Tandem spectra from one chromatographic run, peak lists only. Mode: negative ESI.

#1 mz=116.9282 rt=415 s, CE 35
{mz = 116.9277 | intensity = 100; mz = 99.9251 | intensity = 94; mz = 100.9252 | intensity = 4}

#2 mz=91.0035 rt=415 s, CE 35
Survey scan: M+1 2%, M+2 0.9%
{mz = 87.5505 | intensity = 100; mz = 52.4721 | intensity = 84; mz = 56.1278 | intensity = 77; mz = 66.8318 | intensity = 75; mz = 62.0439 | intensity = 71}

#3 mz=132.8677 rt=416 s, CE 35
{mz = 115.9199 | intensity = 100; mz = 132.8670 | intensity = 71; mz = 100.9329 | intensity = 50; mz = 102.9314 | intensity = 14; mz = 99.9251 | intensity = 13; mz = 96.9687 | intensity = 6; mz = 78.9584 | intensity = 3; mz = 102.9369 | intensity = 3; mz = 128.0102 | intensity = 3}

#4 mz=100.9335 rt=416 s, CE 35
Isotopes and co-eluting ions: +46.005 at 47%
{mz = 100.9328 | intensity = 100; mz = 63.0336 | intensity = 63; mz = 51.9122 | intensity = 60; mz = 82.9921 | intensity = 57}

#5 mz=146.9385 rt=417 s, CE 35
{mz = 61.9878 | intensity = 100; mz = 102.9312 | intensity = 12; mz = 102.9480 | intensity = 6}

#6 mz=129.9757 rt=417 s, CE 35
{mz = 61.9878 | intensity = 100; mz = 88.0396 | intensity = 18; mz = 97.9303 | intensity = 6; mz = 66.9431 | intensity = 4; mz = 110.1218 | intensity = 4}

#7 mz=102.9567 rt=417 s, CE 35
{mz = 81.2926 | intensity = 100; mz = 87.2689 | intensity = 96; mz = 78.0946 | intensity = 92; mz = 54.0108 | intensity = 91; mz = 79.2526 | intensity = 83}

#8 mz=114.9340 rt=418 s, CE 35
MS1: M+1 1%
{mz = 97.9306 | intensity = 100; mz = 114.9332 | intensity = 85; mz = 64.6277 | intensity = 7; mz = 55.4517 | intensity = 7; mz = 77.2170 | intensity = 7; mz = 69.6777 | intensity = 7; mz = 111.7850 | intensity = 7; mz = 54.9120 | intensity = 6; mz = 106.2341 | intensity = 6; mz = 89.7421 | intensity = 6}

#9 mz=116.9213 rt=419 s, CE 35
{mz = 99.9251 | intensity = 100; mz = 100.9253 | intensity = 3}

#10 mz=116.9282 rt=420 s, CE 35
{mz = 116.9277 | intensity = 100; mz = 99.9251 | intensity = 100; mz = 100.9253 | intensity = 3}

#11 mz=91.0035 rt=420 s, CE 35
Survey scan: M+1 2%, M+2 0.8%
{mz = 53.9824 | intensity = 100; mz = 77.0639 | intensity = 80; mz = 56.9037 | intensity = 78}

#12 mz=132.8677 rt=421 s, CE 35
{mz = 115.9199 | intensity = 100; mz = 132.8670 | intensity = 87; mz = 100.9329 | intensity = 48; mz = 102.9314 | intensity = 22; mz = 99.9252 | intensity = 17; mz = 102.9371 | intensity = 6; mz = 96.9687 | intensity = 5; mz = 115.0028 | intensity = 4; mz = 130.8885 | intensity = 3}

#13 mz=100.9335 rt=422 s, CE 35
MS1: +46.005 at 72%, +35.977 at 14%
{mz = 86.9402 | intensity = 100; mz = 59.2268 | intensity = 87; mz = 61.7208 | intensity = 85; mz = 81.9265 | intensity = 80; mz = 72.9967 | intensity = 77; mz = 50.4559 | intensity = 75}

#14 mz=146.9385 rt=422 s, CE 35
{mz = 61.9878 | intensity = 100; mz = 102.9312 | intensity = 16; mz = 102.9479 | intensity = 11; mz = 100.9325 | intensity = 5; mz = 89.0238 | intensity = 4}

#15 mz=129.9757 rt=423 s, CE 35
{mz = 61.9878 | intensity = 100; mz = 88.0396 | intensity = 17; mz = 56.9193 | intensity = 5; mz = 82.9473 | intensity = 5; mz = 68.0278 | intensity = 5}

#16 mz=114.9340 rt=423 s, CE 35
{mz = 97.9306 | intensity = 100; mz = 114.9333 | intensity = 98; mz = 68.0418 | intensity = 7; mz = 82.9785 | intensity = 6; mz = 92.1088 | intensity = 6; mz = 63.9245 | intensity = 5}

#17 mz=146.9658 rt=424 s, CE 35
{mz = 61.9878 | intensity = 100; mz = 102.9312 | intensity = 12; mz = 102.9478 | intensity = 8; mz = 146.9648 | intensity = 7; mz = 102.9369 | intensity = 4; mz = 100.9252 | intensity = 4}

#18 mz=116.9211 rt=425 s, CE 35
{mz = 99.9251 | intensity = 100; mz = 100.9252 | intensity = 4}

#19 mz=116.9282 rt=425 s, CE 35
{mz = 116.9277 | intensity = 100; mz = 99.9251 | intensity = 100; mz = 100.9252 | intensity = 4}

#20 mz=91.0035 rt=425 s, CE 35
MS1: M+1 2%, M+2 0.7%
{mz = 57.9345 | intensity = 100; mz = 70.0206 | intensity = 89; mz = 57.9578 | intensity = 87}

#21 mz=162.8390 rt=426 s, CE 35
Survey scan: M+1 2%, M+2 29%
{mz = 162.8381 | intensity = 100; mz = 100.9233 | intensity = 8; mz = 94.9244 | intensity = 7; mz = 125.0029 | intensity = 7; mz = 159.1131 | intensity = 7; mz = 119.0491 | intensity = 7; mz = 136.0997 | intensity = 7; mz = 66.9575 | intensity = 6; mz = 59.0437 | intensity = 6}

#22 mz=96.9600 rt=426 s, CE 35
{mz = 78.9584 | intensity = 100; mz = 96.9594 | intensity = 48; mz = 79.9567 | intensity = 17}

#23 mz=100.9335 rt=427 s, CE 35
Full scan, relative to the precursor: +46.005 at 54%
{mz = 96.5182 | intensity = 100; mz = 51.1537 | intensity = 99; mz = 73.6372 | intensity = 97; mz = 62.3551 | intensity = 89; mz = 53.4932 | intensity = 85}

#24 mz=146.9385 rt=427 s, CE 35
{mz = 61.9878 | intensity = 100; mz = 102.9313 | intensity = 11; mz = 102.9479 | intensity = 6; mz = 100.9328 | intensity = 5}

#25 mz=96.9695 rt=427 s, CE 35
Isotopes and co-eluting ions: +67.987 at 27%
{mz = 78.9584 | intensity = 100; mz = 79.9568 | intensity = 20; mz = 96.9690 | intensity = 11}

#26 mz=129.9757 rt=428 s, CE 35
{mz = 61.9878 | intensity = 100; mz = 88.0396 | intensity = 19; mz = 97.9306 | intensity = 5; mz = 106.0826 | intensity = 4; mz = 112.0392 | intensity = 4}

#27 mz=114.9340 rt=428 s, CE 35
{mz = 114.9333 | intensity = 100; mz = 97.9306 | intensity = 97; mz = 84.9989 | intensity = 8; mz = 76.9184 | intensity = 6}

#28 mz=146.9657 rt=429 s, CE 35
{mz = 61.9878 | intensity = 100; mz = 102.9312 | intensity = 15; mz = 146.9649 | intensity = 6; mz = 102.9480 | intensity = 5; mz = 100.9251 | intensity = 4; mz = 89.0237 | intensity = 4; mz = 100.9326 | intensity = 3}

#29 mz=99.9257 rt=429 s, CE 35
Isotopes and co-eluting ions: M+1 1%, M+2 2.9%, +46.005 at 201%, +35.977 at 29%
{mz = 99.9251 | intensity = 100; mz = 68.0032 | intensity = 9; mz = 72.9881 | intensity = 9; mz = 78.0188 | intensity = 8}

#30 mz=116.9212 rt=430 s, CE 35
{mz = 99.9251 | intensity = 100; mz = 100.9252 | intensity = 4}

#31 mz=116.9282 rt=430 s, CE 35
{mz = 116.9277 | intensity = 100; mz = 99.9251 | intensity = 96; mz = 100.9253 | intensity = 4}

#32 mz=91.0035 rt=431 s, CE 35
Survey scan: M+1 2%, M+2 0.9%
{mz = 71.4980 | intensity = 100; mz = 75.4167 | intensity = 96; mz = 68.4768 | intensity = 95; mz = 84.6968 | intensity = 94; mz = 54.3855 | intensity = 94; mz = 75.7167 | intensity = 90; mz = 51.8911 | intensity = 89}

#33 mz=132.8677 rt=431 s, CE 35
{mz = 115.9199 | intensity = 100; mz = 132.8670 | intensity = 86; mz = 100.9329 | intensity = 56; mz = 102.9312 | intensity = 21; mz = 99.9252 | intensity = 16; mz = 78.9583 | intensity = 6; mz = 102.9370 | intensity = 5; mz = 96.9688 | intensity = 4}

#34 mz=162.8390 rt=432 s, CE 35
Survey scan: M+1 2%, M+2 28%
{mz = 162.8380 | intensity = 100; mz = 97.0108 | intensity = 7; mz = 159.9912 | intensity = 7; mz = 67.9060 | intensity = 6; mz = 154.9182 | intensity = 6}

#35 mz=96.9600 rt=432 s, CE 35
{mz = 78.9584 | intensity = 100; mz = 96.9594 | intensity = 44; mz = 79.9567 | intensity = 18}

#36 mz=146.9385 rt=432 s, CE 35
{mz = 61.9878 | intensity = 100; mz = 102.9315 | intensity = 11; mz = 100.9251 | intensity = 4; mz = 102.9479 | intensity = 3; mz = 89.0237 | intensity = 3}

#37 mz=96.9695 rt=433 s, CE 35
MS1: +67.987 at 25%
{mz = 78.9584 | intensity = 100; mz = 79.9567 | intensity = 19; mz = 96.9690 | intensity = 10}

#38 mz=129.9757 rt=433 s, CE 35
{mz = 61.9878 | intensity = 100; mz = 88.0396 | intensity = 19; mz = 97.9303 | intensity = 6; mz = 115.1348 | intensity = 4; mz = 59.0088 | intensity = 4; mz = 124.0292 | intensity = 4}

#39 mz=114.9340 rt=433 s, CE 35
{mz = 97.9307 | intensity = 100; mz = 114.9333 | intensity = 85; mz = 91.6212 | intensity = 6; mz = 66.6509 | intensity = 6; mz = 77.3576 | intensity = 6}

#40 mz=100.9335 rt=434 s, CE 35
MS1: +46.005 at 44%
{mz = 95.0076 | intensity = 100; mz = 67.0774 | intensity = 93}

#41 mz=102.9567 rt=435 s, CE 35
{mz = 85.6888 | intensity = 100; mz = 95.6797 | intensity = 97; mz = 80.0116 | intensity = 88; mz = 78.3434 | intensity = 88}

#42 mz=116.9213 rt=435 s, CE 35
{mz = 99.9251 | intensity = 100; mz = 100.9252 | intensity = 4}

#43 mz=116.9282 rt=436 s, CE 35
{mz = 116.9277 | intensity = 100; mz = 99.9251 | intensity = 98; mz = 100.9252 | intensity = 4}

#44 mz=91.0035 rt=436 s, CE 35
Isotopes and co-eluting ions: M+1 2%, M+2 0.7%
{mz = 66.4927 | intensity = 100; mz = 77.4320 | intensity = 96; mz = 56.3979 | intensity = 83}

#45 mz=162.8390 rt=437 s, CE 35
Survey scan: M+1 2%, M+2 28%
{mz = 162.8381 | intensity = 100; mz = 94.9242 | intensity = 15; mz = 149.9611 | intensity = 9; mz = 135.0585 | intensity = 8; mz = 120.9953 | intensity = 8}

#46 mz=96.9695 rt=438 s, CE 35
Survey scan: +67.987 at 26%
{mz = 78.9584 | intensity = 100; mz = 79.9567 | intensity = 15; mz = 96.9689 | intensity = 9}

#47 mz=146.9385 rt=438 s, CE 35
{mz = 61.9878 | intensity = 100; mz = 102.9312 | intensity = 15; mz = 100.9328 | intensity = 5; mz = 102.9480 | intensity = 4}

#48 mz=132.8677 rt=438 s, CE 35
{mz = 115.9199 | intensity = 100; mz = 132.8670 | intensity = 57; mz = 100.9329 | intensity = 57; mz = 102.9314 | intensity = 19; mz = 99.9251 | intensity = 15; mz = 96.9688 | intensity = 5; mz = 78.9584 | intensity = 4; mz = 115.0027 | intensity = 3}

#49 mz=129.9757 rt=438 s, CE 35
{mz = 61.9878 | intensity = 100; mz = 88.0397 | intensity = 20; mz = 75.8789 | intensity = 5}

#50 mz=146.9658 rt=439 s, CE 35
{mz = 61.9878 | intensity = 100; mz = 102.9313 | intensity = 18; mz = 102.9480 | intensity = 7; mz = 146.9648 | intensity = 6; mz = 102.9371 | intensity = 4; mz = 89.0238 | intensity = 4; mz = 100.9251 | intensity = 3}

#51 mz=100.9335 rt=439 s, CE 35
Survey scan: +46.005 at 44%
{mz = 100.9326 | intensity = 100; mz = 69.3852 | intensity = 81; mz = 72.6120 | intensity = 80; mz = 64.5155 | intensity = 71; mz = 66.6039 | intensity = 70}

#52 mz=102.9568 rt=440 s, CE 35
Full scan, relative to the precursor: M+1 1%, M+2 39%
{mz = 79.7597 | intensity = 100; mz = 51.2437 | intensity = 92; mz = 79.9532 | intensity = 85; mz = 78.3793 | intensity = 77; mz = 52.2013 | intensity = 76}

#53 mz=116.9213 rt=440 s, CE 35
{mz = 99.9251 | intensity = 100; mz = 100.9252 | intensity = 4}

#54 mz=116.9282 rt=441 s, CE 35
{mz = 116.9277 | intensity = 100; mz = 99.9251 | intensity = 96; mz = 100.9253 | intensity = 4}

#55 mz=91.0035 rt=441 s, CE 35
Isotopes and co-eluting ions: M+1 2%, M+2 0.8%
{mz = 70.0244 | intensity = 100; mz = 60.5895 | intensity = 96; mz = 88.2997 | intensity = 95}

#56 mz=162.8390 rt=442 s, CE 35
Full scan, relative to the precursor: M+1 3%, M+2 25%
{mz = 162.8380 | intensity = 100; mz = 145.8898 | intensity = 7; mz = 109.1052 | intensity = 6; mz = 59.0590 | intensity = 6; mz = 149.0146 | intensity = 6; mz = 66.9211 | intensity = 5}

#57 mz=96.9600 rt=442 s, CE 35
{mz = 78.9584 | intensity = 100; mz = 96.9594 | intensity = 47; mz = 79.9567 | intensity = 18}

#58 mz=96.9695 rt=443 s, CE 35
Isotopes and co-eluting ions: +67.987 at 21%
{mz = 78.9584 | intensity = 100; mz = 79.9567 | intensity = 17; mz = 96.9689 | intensity = 9}

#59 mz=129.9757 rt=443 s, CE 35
{mz = 61.9878 | intensity = 100; mz = 88.0396 | intensity = 15; mz = 97.9305 | intensity = 6; mz = 99.9247 | intensity = 4; mz = 84.0921 | intensity = 4}

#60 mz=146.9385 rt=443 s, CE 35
{mz = 61.9878 | intensity = 100; mz = 102.9312 | intensity = 16; mz = 102.9371 | intensity = 5; mz = 102.9479 | intensity = 5; mz = 100.9327 | intensity = 4; mz = 100.9249 | intensity = 3}

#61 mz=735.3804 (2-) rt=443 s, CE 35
{mz = 726.3702 | intensity = 100; mz = 735.3759 | intensity = 85; mz = 242.1497 | intensity = 60; mz = 534.2916 | intensity = 24; mz = 726.8704 | intensity = 17; mz = 173.4679 | intensity = 15; mz = 241.0931 | intensity = 12; mz = 198.1599 | intensity = 11; mz = 196.1440 | intensity = 10; mz = 708.8518 | intensity = 9}

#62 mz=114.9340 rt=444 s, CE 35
{mz = 97.9306 | intensity = 100; mz = 114.9333 | intensity = 93; mz = 78.7217 | intensity = 7; mz = 89.2258 | intensity = 7; mz = 77.3484 | intensity = 7; mz = 63.4640 | intensity = 6; mz = 79.7805 | intensity = 6; mz = 50.7923 | intensity = 6}

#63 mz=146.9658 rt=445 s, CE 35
{mz = 61.9878 | intensity = 100; mz = 102.9313 | intensity = 16; mz = 102.9371 | intensity = 4; mz = 100.9327 | intensity = 4; mz = 102.9480 | intensity = 4; mz = 146.9652 | intensity = 3; mz = 100.9253 | intensity = 3}

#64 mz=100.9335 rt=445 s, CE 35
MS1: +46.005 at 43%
{mz = 50.7583 | intensity = 100; mz = 56.7834 | intensity = 89; mz = 54.6777 | intensity = 88; mz = 66.6416 | intensity = 87; mz = 63.9490 | intensity = 86; mz = 61.1796 | intensity = 84}

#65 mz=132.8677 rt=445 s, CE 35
{mz = 115.9199 | intensity = 100; mz = 100.9329 | intensity = 58; mz = 132.8669 | intensity = 57; mz = 102.9313 | intensity = 23; mz = 99.9252 | intensity = 16; mz = 102.9370 | intensity = 6; mz = 96.9688 | intensity = 5}

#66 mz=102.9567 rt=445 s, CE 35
{mz = 78.6517 | intensity = 100; mz = 58.4946 | intensity = 91; mz = 51.1689 | intensity = 90; mz = 55.1245 | intensity = 85; mz = 99.3074 | intensity = 81; mz = 56.8484 | intensity = 80; mz = 52.2529 | intensity = 76; mz = 77.5584 | intensity = 73; mz = 72.9436 | intensity = 73}

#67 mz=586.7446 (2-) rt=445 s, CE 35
{mz = 586.7396 | intensity = 100; mz = 577.7355 | intensity = 19; mz = 173.4681 | intensity = 18; mz = 115.0506 | intensity = 17; mz = 128.0343 | intensity = 15; mz = 181.0968 | intensity = 9; mz = 339.1654 | intensity = 6; mz = 670.2363 | intensity = 5; mz = 504.7004 | intensity = 5; mz = 113.0711 | intensity = 5}

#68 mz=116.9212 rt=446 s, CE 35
{mz = 99.9251 | intensity = 100; mz = 100.9252 | intensity = 4}

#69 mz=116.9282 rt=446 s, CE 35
{mz = 116.9277 | intensity = 100; mz = 99.9251 | intensity = 96; mz = 100.9252 | intensity = 4}

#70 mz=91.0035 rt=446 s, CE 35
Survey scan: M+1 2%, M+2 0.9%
{mz = 62.3692 | intensity = 100; mz = 63.8557 | intensity = 95; mz = 53.2394 | intensity = 92; mz = 58.9385 | intensity = 87; mz = 56.2677 | intensity = 86; mz = 65.8102 | intensity = 84; mz = 65.2746 | intensity = 82; mz = 61.2397 | intensity = 75}

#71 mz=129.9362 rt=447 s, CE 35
{mz = 61.9878 | intensity = 100; mz = 88.0396 | intensity = 21; mz = 97.9302 | intensity = 7; mz = 94.1130 | intensity = 5; mz = 89.0468 | intensity = 5; mz = 99.9574 | intensity = 5; mz = 52.9976 | intensity = 5; mz = 110.9831 | intensity = 5; mz = 92.0076 | intensity = 5; mz = 84.9598 | intensity = 5}

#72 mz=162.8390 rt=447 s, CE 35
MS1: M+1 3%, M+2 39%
{mz = 162.8380 | intensity = 100; mz = 127.9122 | intensity = 13; mz = 119.0496 | intensity = 11; mz = 146.9828 | intensity = 10}

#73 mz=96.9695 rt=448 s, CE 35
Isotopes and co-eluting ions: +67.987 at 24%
{mz = 78.9584 | intensity = 100; mz = 79.9567 | intensity = 16; mz = 96.9688 | intensity = 12}

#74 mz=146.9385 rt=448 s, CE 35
{mz = 61.9878 | intensity = 100; mz = 102.9313 | intensity = 15; mz = 102.9480 | intensity = 7; mz = 102.9371 | intensity = 4}

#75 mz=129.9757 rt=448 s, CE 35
{mz = 61.9878 | intensity = 100; mz = 88.0396 | intensity = 17; mz = 99.0829 | intensity = 4; mz = 80.0251 | intensity = 4}

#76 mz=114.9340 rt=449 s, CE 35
{mz = 114.9334 | intensity = 100; mz = 97.9306 | intensity = 100; mz = 77.2765 | intensity = 8; mz = 56.4115 | intensity = 8; mz = 54.0098 | intensity = 7; mz = 55.6033 | intensity = 7; mz = 100.3006 | intensity = 7; mz = 53.5149 | intensity = 6}

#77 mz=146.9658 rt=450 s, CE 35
{mz = 61.9878 | intensity = 100; mz = 102.9315 | intensity = 14; mz = 146.9648 | intensity = 7; mz = 89.0237 | intensity = 5; mz = 102.9480 | intensity = 4; mz = 100.9327 | intensity = 4; mz = 102.9371 | intensity = 4}

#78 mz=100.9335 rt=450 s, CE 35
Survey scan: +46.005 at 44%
{mz = 98.4871 | intensity = 100; mz = 85.1637 | intensity = 67; mz = 59.8484 | intensity = 66; mz = 56.8406 | intensity = 66}

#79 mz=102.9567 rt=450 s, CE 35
{mz = 74.9613 | intensity = 100; mz = 75.0078 | intensity = 96; mz = 60.7354 | intensity = 95; mz = 60.6392 | intensity = 85; mz = 69.6376 | intensity = 83; mz = 61.5108 | intensity = 73; mz = 53.4263 | intensity = 71}

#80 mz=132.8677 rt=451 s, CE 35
{mz = 115.9199 | intensity = 100; mz = 100.9329 | intensity = 57; mz = 132.8670 | intensity = 43; mz = 102.9312 | intensity = 21; mz = 99.9251 | intensity = 14; mz = 102.9372 | intensity = 6}

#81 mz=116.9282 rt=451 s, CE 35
{mz = 116.9277 | intensity = 100; mz = 99.9251 | intensity = 100; mz = 100.9253 | intensity = 4}

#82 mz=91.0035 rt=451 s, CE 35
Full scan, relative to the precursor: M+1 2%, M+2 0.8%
{mz = 85.0289 | intensity = 100; mz = 66.1121 | intensity = 100; mz = 57.3854 | intensity = 95; mz = 80.0019 | intensity = 94; mz = 88.3496 | intensity = 89; mz = 53.4613 | intensity = 89}

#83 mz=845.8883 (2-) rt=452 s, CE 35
{mz = 845.8817 | intensity = 100; mz = 115.0505 | intensity = 64; mz = 181.0971 | intensity = 52; mz = 836.8757 | intensity = 36; mz = 109.0162 | intensity = 31; mz = 225.0871 | intensity = 28; mz = 402.2118 | intensity = 27; mz = 145.0611 | intensity = 18; mz = 339.1655 | intensity = 17; mz = 384.2017 | intensity = 16}

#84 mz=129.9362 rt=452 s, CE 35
{mz = 61.9878 | intensity = 100; mz = 88.0396 | intensity = 12; mz = 98.2572 | intensity = 6; mz = 63.1230 | intensity = 6; mz = 75.6484 | intensity = 5; mz = 52.6961 | intensity = 5; mz = 78.7160 | intensity = 5; mz = 69.8586 | intensity = 5}

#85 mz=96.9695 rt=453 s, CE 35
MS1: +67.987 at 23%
{mz = 78.9584 | intensity = 100; mz = 96.9689 | intensity = 14; mz = 79.9567 | intensity = 14}

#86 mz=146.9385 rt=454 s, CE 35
{mz = 61.9878 | intensity = 100; mz = 102.9313 | intensity = 16; mz = 102.9480 | intensity = 6; mz = 89.0237 | intensity = 5; mz = 102.9370 | intensity = 4; mz = 99.0446 | intensity = 3}

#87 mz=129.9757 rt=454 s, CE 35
{mz = 61.9878 | intensity = 100; mz = 88.0397 | intensity = 12; mz = 97.9306 | intensity = 5; mz = 64.6342 | intensity = 4; mz = 122.4254 | intensity = 4; mz = 90.5506 | intensity = 4; mz = 73.1897 | intensity = 4; mz = 68.3892 | intensity = 4}

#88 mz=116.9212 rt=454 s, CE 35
{mz = 99.9251 | intensity = 100; mz = 100.9253 | intensity = 4}

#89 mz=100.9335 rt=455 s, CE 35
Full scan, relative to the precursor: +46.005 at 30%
{mz = 94.8797 | intensity = 100; mz = 51.9921 | intensity = 95}

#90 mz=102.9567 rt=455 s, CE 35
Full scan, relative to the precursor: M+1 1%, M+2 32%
{mz = 77.5993 | intensity = 100; mz = 81.2420 | intensity = 100; mz = 72.6292 | intensity = 84}

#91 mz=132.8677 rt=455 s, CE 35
{mz = 115.9199 | intensity = 100; mz = 100.9329 | intensity = 63; mz = 132.8670 | intensity = 41; mz = 102.9313 | intensity = 18; mz = 99.9251 | intensity = 14; mz = 96.9688 | intensity = 5; mz = 78.9582 | intensity = 4; mz = 102.9369 | intensity = 3}

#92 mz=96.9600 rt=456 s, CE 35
{mz = 78.9584 | intensity = 100; mz = 96.9594 | intensity = 43; mz = 79.9567 | intensity = 11}

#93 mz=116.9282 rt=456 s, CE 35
{mz = 99.9251 | intensity = 100; mz = 116.9277 | intensity = 97; mz = 100.9253 | intensity = 4}

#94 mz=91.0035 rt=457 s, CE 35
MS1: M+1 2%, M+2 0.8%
{mz = 73.0136 | intensity = 100; mz = 57.0229 | intensity = 96; mz = 84.0338 | intensity = 88}

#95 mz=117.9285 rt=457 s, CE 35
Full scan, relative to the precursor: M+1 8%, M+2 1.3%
{mz = 100.9252 | intensity = 100; mz = 117.9279 | intensity = 94; mz = 99.9251 | intensity = 14; mz = 101.9233 | intensity = 11; mz = 109.0016 | intensity = 4; mz = 101.9293 | intensity = 3}

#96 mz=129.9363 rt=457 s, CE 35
{mz = 61.9878 | intensity = 100; mz = 88.0396 | intensity = 17; mz = 99.9244 | intensity = 5; mz = 53.0022 | intensity = 5; mz = 56.0872 | intensity = 5}

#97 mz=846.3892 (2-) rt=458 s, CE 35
{mz = 115.0506 | intensity = 100; mz = 181.0970 | intensity = 57; mz = 109.0162 | intensity = 52; mz = 225.0869 | intensity = 37; mz = 837.3745 | intensity = 37; mz = 173.4656 | intensity = 31; mz = 402.2121 | intensity = 24; mz = 416.1914 | intensity = 24; mz = 1212.2449 | intensity = 23; mz = 846.3867 | intensity = 23}

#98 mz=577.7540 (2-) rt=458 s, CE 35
{mz = 577.7493 | intensity = 100; mz = 568.7445 | intensity = 72; mz = 173.4665 | intensity = 19; mz = 569.2442 | intensity = 18; mz = 148.7870 | intensity = 18; mz = 148.7964 | intensity = 17; mz = 255.1088 | intensity = 16; mz = 397.2071 | intensity = 15; mz = 553.7371 | intensity = 14; mz = 148.8051 | intensity = 14}

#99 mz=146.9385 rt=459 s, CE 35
{mz = 61.9878 | intensity = 100; mz = 102.9313 | intensity = 19; mz = 89.0237 | intensity = 6; mz = 102.9370 | intensity = 6; mz = 102.9478 | intensity = 5; mz = 100.9327 | intensity = 5}

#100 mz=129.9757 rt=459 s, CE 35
{mz = 61.9878 | intensity = 100; mz = 88.0396 | intensity = 13; mz = 97.9303 | intensity = 6; mz = 82.9566 | intensity = 4}

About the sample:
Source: Homo sapiens
Instrument: Thermo Fusion Tribrid Orbitrap
Study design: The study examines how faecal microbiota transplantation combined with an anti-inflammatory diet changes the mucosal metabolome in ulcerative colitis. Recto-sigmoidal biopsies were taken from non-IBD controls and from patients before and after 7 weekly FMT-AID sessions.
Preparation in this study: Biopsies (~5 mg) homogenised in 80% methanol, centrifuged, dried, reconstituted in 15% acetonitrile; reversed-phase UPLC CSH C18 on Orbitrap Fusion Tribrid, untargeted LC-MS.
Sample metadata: clinical group: non-IBD control; treatment: none (non-IBD control); material: colon biopsy; sample source: Biopsy
Data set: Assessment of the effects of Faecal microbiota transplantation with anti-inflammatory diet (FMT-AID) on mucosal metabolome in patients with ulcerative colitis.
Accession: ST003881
